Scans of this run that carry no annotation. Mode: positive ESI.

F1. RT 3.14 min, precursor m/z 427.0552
68.943;5
161.013;6
177.007;7
192.174;6
219.017;69
237.028;100
247.015;6
255.039;6
265.070;6
337.339;13
337.377;9
363.077;16
381.047;15
381.088;13
399.058;20
399.097;22

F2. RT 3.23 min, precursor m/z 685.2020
219.016;3
339.075;100
357.085;72
385.081;67

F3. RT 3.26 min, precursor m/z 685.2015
67.965;5
72.996;5
73.029;5
294.069;16
299.252;6
303.072;9
339.075;100
357.085;85
385.080;51

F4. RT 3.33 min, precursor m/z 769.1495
72.958;3
219.017;25
237.028;13
265.024;5
297.027;7
315.681;4
337.312;5
339.040;7
381.049;52
399.060;100
427.053;28
561.094;15
745.753;5
766.244;4

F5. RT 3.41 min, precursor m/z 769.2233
201.007;3
219.018;31
237.028;44
255.038;3
333.064;6
348.049;3
363.074;17
366.063;4
381.086;30
399.096;59
427.089;100

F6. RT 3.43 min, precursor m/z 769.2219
98.977;3
201.007;4
219.018;28
237.028;46
260.047;3
333.064;7
363.075;16
366.061;6
381.085;27
399.096;63
427.084;100
458.440;3
619.064;3
705.425;3

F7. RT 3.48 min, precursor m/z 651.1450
158.997;3
177.008;2
249.008;3
261.028;23
263.024;3
279.039;13
281.033;18
299.044;34
321.051;8
323.044;100
341.054;52
351.039;4
383.063;14
425.074;15
443.085;9
461.095;9
485.097;3

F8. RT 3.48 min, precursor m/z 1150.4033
145.050;2
151.039;45
165.055;100
193.050;13
207.065;10
211.060;12
225.076;83
243.086;16

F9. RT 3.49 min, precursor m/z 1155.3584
203.052;15
233.042;3
247.057;6
265.068;31
427.121;92
589.174;100

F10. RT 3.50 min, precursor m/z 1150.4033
145.049;3
151.039;46
165.055;100
193.050;13
207.065;13
211.060;13
225.076;95
243.086;20

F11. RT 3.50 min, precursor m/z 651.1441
158.997;3
219.019;2
249.008;2
261.028;22
263.023;3
279.039;14
281.033;15
299.044;27
321.048;8
323.044;100
341.054;59
351.038;3
364.070;2
383.064;15
425.076;16
443.087;11
461.097;13

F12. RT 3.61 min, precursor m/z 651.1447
158.997;5
177.008;3
219.017;2
239.022;2
249.007;5
261.028;7
263.024;4
271.012;3
279.036;2
281.033;19
299.044;23
323.044;100
329.055;3
341.054;71
359.065;3
364.069;3
383.064;7
399.096;5
443.086;18
461.096;54
461.158;3
605.133;9

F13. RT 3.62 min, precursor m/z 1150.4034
123.045;3
151.039;44
165.055;69
193.050;20
207.065;10
211.060;35
225.076;100
243.086;69

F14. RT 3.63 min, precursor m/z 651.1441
158.996;7
177.007;2
249.008;5
261.029;6
263.025;3
271.014;3
281.033;18
299.044;22
315.040;3
321.051;3
323.044;100
341.054;67
341.096;2
359.063;5
383.064;7
399.096;5
443.085;18
461.097;55
484.116;2
605.137;9

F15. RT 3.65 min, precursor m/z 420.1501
50.041;3
80.014;3
139.039;6
149.023;14
163.039;7
167.034;36
179.071;11
181.049;100
191.034;13
209.044;46
222.233;4
223.060;52
227.056;6
237.219;4
241.071;63
266.103;6
317.086;9
318.088;23
404.269;4
420.156;66

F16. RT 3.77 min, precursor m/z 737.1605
57.950;2
108.972;2
161.012;5
201.006;5
219.018;24
237.028;19
247.012;5
265.023;4
281.034;9
299.049;3
317.033;6
323.044;6
335.044;3
353.056;4
365.010;2
365.054;61
383.065;100
383.115;5
411.060;30
425.113;3
511.093;3
529.101;18

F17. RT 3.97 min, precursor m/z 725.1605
255.018;6
269.032;4
293.032;10
311.044;11
323.045;4
337.240;4
337.278;5
339.040;11
369.065;12
377.970;3
381.048;7
387.075;18
397.060;6
415.070;18
441.070;10
500.555;3
515.087;7
533.096;37
551.107;100
605.881;4
707.285;3
708.616;4

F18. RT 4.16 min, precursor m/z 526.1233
119.049;3
147.044;100
148.048;4
163.039;7
358.080;12
377.054;4
387.061;2
395.065;8
405.071;3
411.062;2
413.075;8

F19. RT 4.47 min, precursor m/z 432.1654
121.065;20
250.107;16
252.087;17
262.071;2
268.118;4
276.086;6
280.082;2
294.097;90
312.108;5
312.144;3
316.154;2
358.130;3
372.144;3
391.101;2
414.157;2
432.159;100

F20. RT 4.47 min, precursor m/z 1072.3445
121.065;5
626.165;4
644.176;12
764.233;100
1072.344;70

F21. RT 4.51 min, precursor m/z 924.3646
121.065;5
132.950;1
163.039;2
175.883;1
175.899;1
222.826;1
332.149;1
360.144;5
480.201;12
504.188;11
658.253;2
924.362;100

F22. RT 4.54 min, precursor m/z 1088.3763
121.065;1
287.056;1
302.874;1
342.136;1
462.192;1
490.116;1
529.636;1
566.180;3
568.158;1
578.145;1
584.193;1
610.170;1
628.179;4
642.196;1
720.239;1
748.238;14
762.260;1
764.235;5
780.265;20
1056.345;6
1083.091;1
1088.375;100

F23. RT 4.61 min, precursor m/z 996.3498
526.207;43
688.260;11
850.292;100

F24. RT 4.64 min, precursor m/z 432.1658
121.065;22
234.076;2
236.092;15
262.071;7
268.118;5
280.082;100
294.097;23
312.107;4

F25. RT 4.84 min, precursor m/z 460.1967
121.065;14
163.039;4
164.043;2
178.086;2
278.139;11
279.097;2
280.100;2
296.149;4
304.118;5
308.112;1
314.075;1
322.129;64
340.138;4
442.186;2
460.197;100

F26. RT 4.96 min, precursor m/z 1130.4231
121.065;2
342.133;1
490.111;1
566.181;4
568.155;1
578.141;1
584.189;1
600.223;1
610.170;2
628.182;3
720.245;1
748.238;15
749.245;1
764.233;9
821.305;1
822.312;17
874.286;1
892.304;1
984.333;1
1056.349;8
1058.362;1
1130.423;100

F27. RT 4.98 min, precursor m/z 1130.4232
114.103;2
121.065;2
202.142;1
342.134;1
366.100;1
566.180;4
568.159;1
578.150;1
584.194;1
610.176;1
628.176;4
668.213;1
686.227;1
725.904;1
748.239;14
764.232;10
822.312;17
830.267;5
984.332;9
1056.346;8
1058.368;1
1130.423;100

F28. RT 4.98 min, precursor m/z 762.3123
121.065;74
162.187;2
206.057;2
222.076;9
324.121;3
342.133;85
392.880;2
462.192;13
515.700;2
611.568;2
625.857;2
762.312;100

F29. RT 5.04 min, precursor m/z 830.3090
121.064;1
137.060;12
165.054;2
380.114;2
398.122;2
417.086;5
435.096;1
459.097;5
477.102;1
479.140;1
486.153;1
579.139;7
580.142;1
656.252;1
692.233;1
710.245;1
784.296;13
786.333;1
812.292;3
830.301;100

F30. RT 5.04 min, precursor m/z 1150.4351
85.029;7
121.065;4
129.054;3
133.011;3
137.060;50
147.044;100
154.873;3
165.055;7
226.894;3
309.097;24
361.128;8
432.217;4
433.130;4
745.719;7

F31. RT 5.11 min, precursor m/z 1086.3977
93.070;1
121.065;26
163.039;1
178.087;1
222.076;4
298.144;1
324.122;1
342.133;40
462.191;7
820.283;1
1086.396;100

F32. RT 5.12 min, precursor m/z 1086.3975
121.065;24
163.038;1
222.076;3
298.144;1
324.124;1
342.134;38
462.191;7
940.342;1
1086.396;100

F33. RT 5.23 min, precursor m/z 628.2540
93.071;2
121.065;26
163.039;2
201.808;1
270.113;2
286.108;7
344.150;3
370.128;5
388.140;5
448.160;59
464.211;2
476.170;1
490.184;7
508.198;23
554.203;5
628.254;100

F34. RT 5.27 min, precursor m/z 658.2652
55.939;2
66.986;2
108.050;2
121.065;35
151.897;2
204.062;2
277.762;2
400.141;9
418.150;7
494.220;2
510.248;2
520.196;8
538.206;27
658.264;100

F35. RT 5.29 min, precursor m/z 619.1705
98.976;3
121.065;3
170.996;3
219.018;23
237.028;38
297.011;2
411.112;11
414.099;11
429.122;100
432.109;3
447.131;12
452.135;3
471.132;3
475.132;4
483.133;7
501.144;5
513.142;4
573.164;22
591.174;4
619.170;21

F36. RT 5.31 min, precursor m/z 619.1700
121.065;3
218.241;2
219.017;21
237.028;41
396.094;2
402.167;2
411.113;10
414.099;10
429.122;100
432.109;4
447.134;11
452.138;6
471.128;2
475.128;3
483.132;6
501.139;5
507.132;3
513.141;4
564.526;2
573.166;28
591.174;7
619.169;20

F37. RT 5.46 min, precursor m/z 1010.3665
71.050;3
85.029;3
121.065;100
129.055;2
146.081;3
163.039;71
181.050;3
239.071;3
257.081;7
259.098;3
325.092;24
388.139;2
395.149;7
508.197;41

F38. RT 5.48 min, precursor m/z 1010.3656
71.050;2
85.029;4
121.065;100
146.081;2
163.039;66
181.050;2
239.070;2
257.080;7
325.092;26
395.150;6
437.159;2
508.197;38

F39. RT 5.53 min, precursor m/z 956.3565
121.065;100
163.039;19
287.091;2
313.072;2
313.108;2
325.092;8
331.082;3
331.119;7
349.128;16
419.151;2
469.186;31

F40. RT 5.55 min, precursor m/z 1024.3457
77.043;3
85.029;4
107.882;3
121.065;100
125.935;4
131.886;3
163.039;47
322.854;4
325.092;13
491.358;3
522.176;32
865.223;4
942.414;3

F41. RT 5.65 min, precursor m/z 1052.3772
85.029;3
97.029;3
121.065;100
129.055;2
163.039;74
181.049;4
188.092;3
239.070;2
257.081;9
259.099;3
313.071;2
325.092;28
395.149;7
430.149;4
532.198;3
550.207;55
874.290;3

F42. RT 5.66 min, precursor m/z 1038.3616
75.879;4
85.029;4
121.065;100
163.039;59
212.066;5
257.081;8
325.091;21
395.150;8
536.191;41
540.093;5
747.133;5

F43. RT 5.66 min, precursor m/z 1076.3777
121.065;38
137.023;33
244.097;9
258.112;20
284.128;22
313.071;19
331.081;78
357.095;13
364.154;34
380.149;23
574.169;22
588.186;100
616.186;11
694.225;32
734.253;6
750.237;11
762.018;6
864.266;8
896.295;51
906.283;8
1002.333;14
1044.340;9

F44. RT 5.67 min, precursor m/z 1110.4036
151.039;12
165.055;53
193.050;6
225.074;7
241.086;12
253.086;72
255.102;5
271.096;35
403.118;58
417.132;6
421.124;5
427.115;5
435.143;22
445.128;100
463.140;7
477.155;34
495.165;8
627.186;7
774.310;6
782.280;10
920.347;41
964.330;16

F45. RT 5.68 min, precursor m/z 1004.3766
71.050;3
85.029;5
121.065;65
122.068;2
129.055;3
163.039;100
165.055;4
181.050;3
309.097;4
325.092;33
439.137;4

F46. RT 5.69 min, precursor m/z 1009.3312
306.084;2
357.131;4
385.125;3
393.747;2
398.082;2
429.928;2
451.852;2
474.349;2
501.140;3
529.133;3
542.922;2
647.194;18
675.190;26
747.095;6
884.039;2
963.839;2
1009.331;100

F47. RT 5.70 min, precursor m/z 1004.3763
71.050;3
85.029;5
121.065;69
129.055;3
163.039;100
165.055;3
181.049;3
231.102;3
309.097;4
325.092;35
439.138;3

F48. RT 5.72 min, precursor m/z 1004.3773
71.050;3
85.029;4
121.065;64
129.054;3
163.039;100
165.055;4
181.050;3
307.081;2
309.097;3
325.092;35
439.140;2

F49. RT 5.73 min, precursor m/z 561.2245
118.065;3
121.065;10
144.081;4
146.060;26
170.060;3
188.071;100
222.076;50
328.777;2
374.160;97
409.140;7
432.166;5
534.704;2
561.223;33

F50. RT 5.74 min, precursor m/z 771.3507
84.081;4
121.065;28
218.118;5
232.133;59
260.129;11
338.177;5
352.189;5
357.377;4
380.191;6
384.218;9
395.197;6
412.212;24
515.259;5
545.896;4
547.281;11
557.262;5
589.289;11
693.990;5
695.329;7
727.230;5
727.358;100
771.348;7

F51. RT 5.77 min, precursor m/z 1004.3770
71.050;2
85.029;5
121.065;66
129.055;2
163.039;100
165.055;6
181.050;3
229.085;2
231.102;3
307.082;2
309.097;2
325.092;38
439.137;2

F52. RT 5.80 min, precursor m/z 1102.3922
121.065;21
163.039;13
164.070;6
270.111;22
284.128;100
313.072;9
325.703;3
329.066;10
332.116;4
390.170;65
452.172;12
462.192;10
480.166;5
570.172;5
614.165;12
776.258;17
878.291;5
922.314;33
1070.359;6
1102.386;7

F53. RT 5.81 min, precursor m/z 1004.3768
71.050;3
85.029;5
121.065;64
129.055;4
163.039;100
165.055;3
181.049;3
229.086;2
307.081;3
309.097;4
325.092;40
439.140;4

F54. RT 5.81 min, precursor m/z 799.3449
62.970;5
65.092;5
121.065;13
135.951;7
228.105;6
437.207;7
451.187;6
575.276;22
661.270;13
723.328;11
747.085;8
755.346;22
799.342;100

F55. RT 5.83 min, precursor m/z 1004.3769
71.050;2
85.029;5
93.070;2
121.065;94
129.055;4
145.065;4
163.039;100
165.055;3
187.075;6
231.101;5
249.112;3
307.082;4
309.098;4
325.092;34
456.195;2
459.164;9
499.118;2
637.184;3
674.300;2

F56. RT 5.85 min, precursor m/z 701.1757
105.070;4
239.023;3
249.045;4
257.032;2
281.031;2
307.049;3
317.034;5
319.050;3
325.075;4
343.086;5
347.043;5
365.054;6
383.065;3
451.107;2
469.117;100
487.128;62
511.127;52
529.134;12
589.137;3

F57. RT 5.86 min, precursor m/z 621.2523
64.027;3
82.870;3
249.863;4
293.692;4
313.070;5
515.153;8
519.182;43
519.970;4
547.179;89
621.251;100

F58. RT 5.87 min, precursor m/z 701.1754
139.038;2
147.044;4
252.900;3
263.022;2
301.038;2
305.036;2
325.078;3
327.208;2
347.043;3
365.054;4
451.111;3
458.083;2
469.117;100
487.128;20
511.128;48

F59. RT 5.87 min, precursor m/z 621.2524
121.065;4
313.072;4
385.126;9
459.193;4
515.153;10
519.184;47
547.178;93
547.261;6
621.252;100

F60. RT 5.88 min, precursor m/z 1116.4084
121.065;18
163.039;4
164.071;5
183.065;3
284.128;100
342.134;4
363.949;2
390.170;14
441.299;2
462.190;25
464.207;5
745.833;3
1057.010;2

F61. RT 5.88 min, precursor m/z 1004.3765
71.050;2
85.029;4
111.044;3
121.065;100
129.054;3
145.065;7
151.040;2
163.039;81
165.055;4
181.050;3
187.075;17
213.092;6
231.101;12
249.112;8
277.107;4
325.092;28
423.143;2
441.154;2
459.165;16

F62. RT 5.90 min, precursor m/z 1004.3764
71.050;3
85.029;5
121.065;100
129.055;5
145.065;8
151.039;3
163.039;86
165.055;5
187.075;16
213.091;7
231.101;10
249.112;7
277.108;3
325.092;36
423.145;3
441.153;3
459.165;17

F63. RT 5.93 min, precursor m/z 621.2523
104.112;3
119.872;3
121.065;4
158.878;3
267.749;4
280.346;4
313.070;4
357.131;6
385.124;10
487.157;4
515.151;11
519.183;49
547.179;100
621.251;90

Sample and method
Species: Osmanthus fragrans
Acquired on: Orbitrap Fusion
Setting: botanical garden, adult live plants
Material: leaf
Study: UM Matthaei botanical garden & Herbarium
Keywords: Plant peptides
